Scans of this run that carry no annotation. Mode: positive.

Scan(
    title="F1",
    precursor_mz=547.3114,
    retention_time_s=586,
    mass_to_charge=[479.3245,480.3288,547.3080,545.3741,545.4305,545.4999,481.2248,114.0942,101.0698,544.8959,124.9389,95.0890,133.0866,242.2985,230.9916,532.5082,377.2016,396.4000,309.3261,346.3098,378.3255,110.0680,177.1093,234.1272,361.1466,98.9820,267.1719,520.5223,540.9385,513.5118,544.3783,479.1916,232.1998,479.2429,173.0955,294.9296],
    intensity=[100,28,23,21,14,12,11,9,8,8,8,7,7,6,6,6,5,5,5,5,5,5,5,5,5,5,5,5,5,5,5,4,4,4,4,4]
)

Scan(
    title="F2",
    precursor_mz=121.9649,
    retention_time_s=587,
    mass_to_charge=[121.9637,122.0967,122.0662],
    intensity=[100,93,61]
)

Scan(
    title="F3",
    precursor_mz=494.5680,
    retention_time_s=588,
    mass_to_charge=[494.5640,98.9823,457.3226,381.0414,90.9733,262.8054,491.4243,158.9654,233.1147,403.3763,190.0174,439.2083,289.7851,184.8869,97.0983,447.2197,267.1681,304.9784,453.3484,309.0934,121.0102,401.4279,403.2550,488.9112,492.4619],
    intensity=[100,28,11,8,8,8,6,6,6,6,6,6,6,5,5,5,5,5,5,4,4,4,4,4,4]
)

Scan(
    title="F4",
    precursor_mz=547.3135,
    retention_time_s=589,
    mass_to_charge=[479.3210,545.3721,480.3247,545.5460,547.3058,545.4380,349.3198,544.3943,267.2754,520.3572,481.3208,147.0173,158.9643,481.1983,124.9381,482.3396,142.1297,205.0192,527.5020,544.3374,268.3027,540.6452,264.1192,331.3028,221.9103,229.1917,477.3177,110.9510,445.3732,504.1624,228.9116,266.0524,508.3713,299.2663,312.1284,322.2531],
    intensity=[100,32,24,21,13,11,11,10,9,9,8,7,6,6,5,5,5,5,5,5,4,4,4,4,4,4,4,4,4,4,4,4,4,4,4,4]
)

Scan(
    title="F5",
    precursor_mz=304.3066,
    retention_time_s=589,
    mass_to_charge=[91.0531,190.0251,302.3042,157.0734,250.1159,169.0266,215.0089,212.2413,215.9975,80.0436,246.8063,288.1113],
    intensity=[100,44,23,23,20,19,19,16,16,15,15,14]
)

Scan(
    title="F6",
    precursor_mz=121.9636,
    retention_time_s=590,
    mass_to_charge=[121.9651,106.0669,81.0555,82.0662],
    intensity=[100,13,11,9]
)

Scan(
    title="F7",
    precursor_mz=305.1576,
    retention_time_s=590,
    mass_to_charge=[305.1551,91.0531,212.2334,170.0319,113.0630,303.1946,217.0854,183.1010,303.1349,190.0163,262.1059,191.0150],
    intensity=[100,16,11,7,5,5,4,4,4,4,4,3]
)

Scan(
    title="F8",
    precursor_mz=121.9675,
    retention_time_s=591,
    mass_to_charge=[121.9658,95.0619,107.0734],
    intensity=[100,14,13]
)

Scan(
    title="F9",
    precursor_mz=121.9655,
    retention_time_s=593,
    mass_to_charge=[121.9652,80.0492],
    intensity=[100,9]
)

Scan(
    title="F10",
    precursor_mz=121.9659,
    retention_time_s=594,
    mass_to_charge=[121.9665,83.0595],
    intensity=[100,15]
)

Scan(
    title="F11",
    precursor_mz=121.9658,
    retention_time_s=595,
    mass_to_charge=[121.9657,95.0667],
    intensity=[100,7]
)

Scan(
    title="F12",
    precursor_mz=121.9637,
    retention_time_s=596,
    mass_to_charge=[121.9669,122.0953,122.0148,122.0615],
    intensity=[100,62,10,9]
)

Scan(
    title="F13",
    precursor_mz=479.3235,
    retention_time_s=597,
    mass_to_charge=[479.3241,98.9837,124.9352,311.1386,436.3586,267.1673,322.7222,97.0970,477.3157,133.0865,239.1532,82.9411,419.2435,438.0179,460.2709,328.8054,239.9837,267.1094,411.0363,421.1941,347.0574,436.9903,456.8224,465.3630,341.6893,284.3033,312.1325,312.2921,259.1357,268.1711,477.4593,226.9474,476.2910,239.0583,414.0610],
    intensity=[100,12,5,5,4,3,3,2,2,2,2,1,1,1,1,1,1,1,1,1,1,1,1,1,1,1,1,1,1,1,1,1,1,1,1]
)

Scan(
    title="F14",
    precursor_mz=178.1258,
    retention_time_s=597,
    mass_to_charge=[178.1230,119.0492,136.1120,94.0647,161.0789],
    intensity=[100,24,8,5,4]
)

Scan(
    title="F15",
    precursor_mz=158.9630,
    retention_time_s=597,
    mass_to_charge=[90.9773,133.0724,134.0945,116.0795],
    intensity=[100,9,9,8]
)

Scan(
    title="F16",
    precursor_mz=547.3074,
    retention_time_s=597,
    mass_to_charge=[479.3231,480.3317,545.4125,545.3630,117.0704,481.3281,167.0755,191.0159,507.3918,311.1392,251.1339,312.1375,319.2964,432.0214,545.2858,124.9380,460.0197,480.9865,507.2607,518.5302,465.2327,486.3615,243.9351,298.3414,530.5361,532.4404,544.5198],
    intensity=[100,27,11,9,6,6,5,5,5,4,4,4,4,4,4,3,3,3,3,3,3,3,3,3,3,3,3]
)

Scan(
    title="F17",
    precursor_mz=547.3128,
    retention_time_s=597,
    mass_to_charge=[479.3203,480.3274,547.3149,545.3752,545.5366,124.9371,544.3842,497.3312,481.2545,545.4859,256.9156,165.0901,179.1595,146.9080,342.0844,545.2367,483.0088,170.0339,265.2458,365.9911,423.2054,494.0340,481.3095,340.9651,409.1421,311.1379,508.9745,528.5465,529.4664,532.4911,544.9050,218.9142,334.3265,479.1896,527.5180,376.9868],
    intensity=[100,41,22,17,16,13,13,7,6,6,5,5,5,4,4,4,4,4,4,4,4,4,4,3,3,3,3,3,3,3,3,3,3,3,3,3]
)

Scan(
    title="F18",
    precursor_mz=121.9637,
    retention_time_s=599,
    mass_to_charge=[121.9647,105.0673],
    intensity=[100,9]
)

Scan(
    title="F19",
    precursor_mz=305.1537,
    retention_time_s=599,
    mass_to_charge=[305.1571,212.2363,87.9758,170.0270,151.0076,168.0442,257.9996,261.1305,223.0988,231.0385,147.0134,214.2346,303.1403,191.1164,217.1799,91.0524,169.0127,190.0170],
    intensity=[100,11,8,6,6,5,4,4,4,3,3,3,3,3,2,2,2,2]
)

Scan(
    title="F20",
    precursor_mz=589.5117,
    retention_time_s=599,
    mass_to_charge=[587.5508,589.5194,587.4074,201.1148,479.3175,586.9145,586.4904,586.9937,298.9709,213.1564,288.1065,149.1339,584.2540,87.0473,421.2523,135.0018,547.0049,264.2594,157.1225,544.9771,190.9666,310.3107,587.4808],
    intensity=[100,50,25,14,12,12,12,12,10,8,8,8,7,7,7,6,6,6,5,5,5,5,5]
)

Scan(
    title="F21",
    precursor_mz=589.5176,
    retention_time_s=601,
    mass_to_charge=[589.5178,587.5482,587.4141,587.4615,586.5186,539.3036,261.7075,155.0574,287.9663,501.2924,311.2769,474.8233,133.0913,469.4013,586.4859,515.3065,527.5327,531.3806,531.3472,556.5454,573.3561,587.1493,335.2944,546.9282,586.3911,251.9522,312.2376,573.5521,93.0709,525.2598],
    intensity=[100,37,8,5,4,4,4,3,3,3,3,3,3,3,3,3,3,3,3,3,3,3,2,2,2,2,2,2,2,2]
)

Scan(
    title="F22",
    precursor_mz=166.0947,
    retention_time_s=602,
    mass_to_charge=[124.0858,166.0968,148.0821,84.0415,125.0721,125.0877,149.0816,83.0589,149.0603,121.0731,123.0912],
    intensity=[100,88,9,7,7,7,6,5,4,4,3]
)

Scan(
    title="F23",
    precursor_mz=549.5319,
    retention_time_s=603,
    mass_to_charge=[479.3252,480.3242,529.5350,547.3155,479.2408,85.1002,512.0360,547.5120,88.0189,124.1345,132.0916,264.2656,280.2829,546.5366,547.3909,478.1653,360.9834,124.9378,533.4773,311.1336,477.4791,528.5516,536.3172,175.0927,532.5108,210.9746,490.4734],
    intensity=[100,18,17,17,13,10,10,10,9,9,9,8,8,8,8,7,7,6,6,6,6,6,6,5,5,5,5]
)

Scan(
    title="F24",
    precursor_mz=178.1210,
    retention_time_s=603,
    mass_to_charge=[178.1246,119.0612,84.0790,134.0587,134.9954,150.0961,148.1122],
    intensity=[100,10,7,7,7,6,5]
)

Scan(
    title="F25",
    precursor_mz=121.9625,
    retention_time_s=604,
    mass_to_charge=[121.9645,108.0683,120.0955],
    intensity=[100,9,9]
)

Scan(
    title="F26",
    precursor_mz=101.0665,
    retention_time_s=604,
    mass_to_charge=[101.0699,100.0749],
    intensity=[100,10]
)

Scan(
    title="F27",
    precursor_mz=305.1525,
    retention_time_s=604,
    mass_to_charge=[305.1566,87.9759,212.2372,207.0875,91.0537,303.0193,114.0625,245.1416,170.0283,303.1731,220.9311,250.1511,211.0924],
    intensity=[100,7,7,6,5,4,3,3,3,3,3,3,2]
)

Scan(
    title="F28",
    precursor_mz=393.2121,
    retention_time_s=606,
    mass_to_charge=[393.2065,158.9619,168.0335,90.9740,391.2553,377.3233,152.0025,347.0572,364.9842,326.1683,87.9765,227.1973,391.1602,258.1367],
    intensity=[100,12,6,6,6,5,5,5,5,5,5,4,4,3]
)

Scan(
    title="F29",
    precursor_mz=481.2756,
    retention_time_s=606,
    mass_to_charge=[479.3221,124.9363,479.2494,98.9854,311.1377,479.2084,467.3425,421.1775,437.3824,387.2711,291.1945,314.1428,190.0190,296.9000,283.8143,435.2293,229.0594,234.9762,257.1401,308.1105,142.9483,177.0436,301.0134,478.5347,85.1018,149.1336,476.5147,476.8497,316.8400,438.9919,478.2881,286.7525,287.0003],
    intensity=[100,11,10,8,8,5,3,3,3,3,3,3,3,2,2,2,2,2,2,2,2,2,2,2,2,2,2,2,2,2,2,2,2]
)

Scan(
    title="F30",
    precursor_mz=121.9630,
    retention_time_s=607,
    mass_to_charge=[121.9653,122.0984,122.0673,121.0691],
    intensity=[100,19,15,6]
)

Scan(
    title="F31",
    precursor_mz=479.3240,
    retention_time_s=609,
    mass_to_charge=[479.3243,98.9839,311.1361,436.3727,89.0596,312.1376,124.9399,422.0659,438.3967,118.9984,272.9700,274.9174,294.7064,313.1266,363.2012,413.2856,267.1474,477.3972,276.9442,325.0323,343.2159,459.2974,151.0718],
    intensity=[100,14,6,5,4,4,3,3,3,3,3,3,3,2,2,2,2,2,2,2,2,2,2]
)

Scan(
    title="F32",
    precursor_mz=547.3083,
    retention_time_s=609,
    mass_to_charge=[479.3197,480.3223,545.3775,528.5280,547.3098,545.2960,90.9771,527.5286,110.0733,178.0031,508.3563,411.2301,95.0884,130.1590,135.0956,504.0772,545.5396,480.2757,482.3582,489.2663,480.9976,311.1353,334.2961,233.0225,312.1345,346.9973,384.8431,308.0995,481.3335,483.5367,507.3743,226.9482],
    intensity=[100,33,22,17,11,10,8,7,6,6,6,6,6,5,5,5,5,5,4,4,4,4,4,4,4,4,4,3,3,3,3,3]
)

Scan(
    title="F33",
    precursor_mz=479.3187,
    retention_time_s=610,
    mass_to_charge=[479.3231,312.1392,311.1367,124.9374,98.9790,431.3505,240.9676,411.8368,260.9318,284.9753,175.1082,169.0324,177.1396,334.0014,476.3146,477.2940,85.0714,436.6626,439.3192,449.1381,477.1832,276.9416,284.7660,475.4132,475.9092,173.9892,476.4142,333.9673,342.9287,306.3121,311.1056,409.2069,344.0262,435.3287,476.4514,477.3996],
    intensity=[100,5,5,4,3,2,2,2,2,2,2,2,2,1,1,1,1,1,1,1,1,1,1,1,1,1,1,1,1,1,1,1,1,1,1,1]
)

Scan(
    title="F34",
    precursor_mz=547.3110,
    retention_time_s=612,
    mass_to_charge=[479.3242,480.3229,547.3110,545.3876,545.5206,527.5334,480.2640,124.9334,383.1527,83.0222,176.1048,208.8953,262.9787,545.3505,453.9048,504.0257,344.1158,491.3318,205.0435,481.2469,331.3149,497.3195,508.9662,230.0615,501.2035,528.0636,528.5511,545.2150,142.9472,311.0205,211.2370,499.4907,332.3174,502.1981],
    intensity=[100,28,20,18,14,12,10,10,8,7,7,6,6,6,6,6,5,5,5,5,5,5,5,4,4,4,4,4,4,4,4,4,4,4]
)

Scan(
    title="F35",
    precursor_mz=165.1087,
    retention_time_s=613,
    mass_to_charge=[124.0865,165.1093,125.0874,148.0785,125.0707,84.0413,147.0736,126.9083,150.1084,147.0891,137.0934,113.0667],
    intensity=[100,87,8,7,7,5,5,5,5,4,4,3]
)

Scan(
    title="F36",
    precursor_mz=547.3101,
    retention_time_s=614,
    mass_to_charge=[479.3235,480.3247,545.3654,545.5386,547.3176,545.4139,124.9365,243.9444,151.0116,544.3898,258.9013,254.9810,312.0156,362.0780,311.1467,311.2988,158.9590,243.0633,252.2066,382.9995,544.5350,117.0886,147.0785,462.8134,479.2724,483.0027,120.9866,393.2087,290.9760,530.4963,313.0287,331.3120,399.9572,501.5065,114.1030,477.7546],
    intensity=[100,39,30,25,16,12,9,9,7,7,6,6,5,5,4,4,4,4,4,4,4,4,4,4,4,4,4,4,4,4,4,4,4,4,3,3]
)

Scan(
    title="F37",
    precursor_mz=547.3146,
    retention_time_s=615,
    mass_to_charge=[479.3260,480.3255,545.3997,545.5396,481.2637,545.5777,545.3374,547.3137,528.5357,311.1321,416.8471,527.5326,419.0150,438.6927,319.3090,497.3257,508.3737,169.0305,210.1070,272.9781,357.3193,410.9751,393.2414,401.0191,452.7592,487.9940,200.1176,530.5410,500.3995,211.0415,290.9590,376.1830,468.9776,529.5299,264.2689,321.8042],
    intensity=[100,41,22,22,12,11,10,10,9,8,8,8,7,7,5,5,5,5,5,5,5,5,5,5,5,5,4,4,4,4,4,4,4,4,4,4]
)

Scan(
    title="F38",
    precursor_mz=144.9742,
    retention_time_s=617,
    mass_to_charge=[121.9646,131.9609,123.9627,85.0401,128.1038,122.9654,133.9576],
    intensity=[100,37,11,3,2,1,1]
)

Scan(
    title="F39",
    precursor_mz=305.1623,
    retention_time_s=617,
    mass_to_charge=[212.2355,168.0356,91.0540,190.0147,303.1403,239.0657,115.0760,83.0818,170.0267,246.1780,244.1889,95.0462,225.9878,236.9824,303.3086,147.0062],
    intensity=[100,77,60,52,52,31,25,24,23,22,21,17,17,17,16,14]
)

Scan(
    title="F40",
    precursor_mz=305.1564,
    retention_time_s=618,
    mass_to_charge=[305.1564,212.2353,190.0169,91.0530,303.3069,92.0560,204.0897,211.1044,222.0719,104.0049,233.0085,303.1451,193.0817,302.3070,191.0141,303.1870,204.1560],
    intensity=[100,17,9,6,6,3,3,3,3,3,3,3,2,2,2,2,2]
)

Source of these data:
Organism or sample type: Homo sapiens
Mass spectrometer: maXis impact HD
Extract: 90% ethanol-water
Method: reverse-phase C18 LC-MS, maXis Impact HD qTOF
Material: stool (fecal swab)
Data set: American Gut Phase 1 - Metabolomics
Accession: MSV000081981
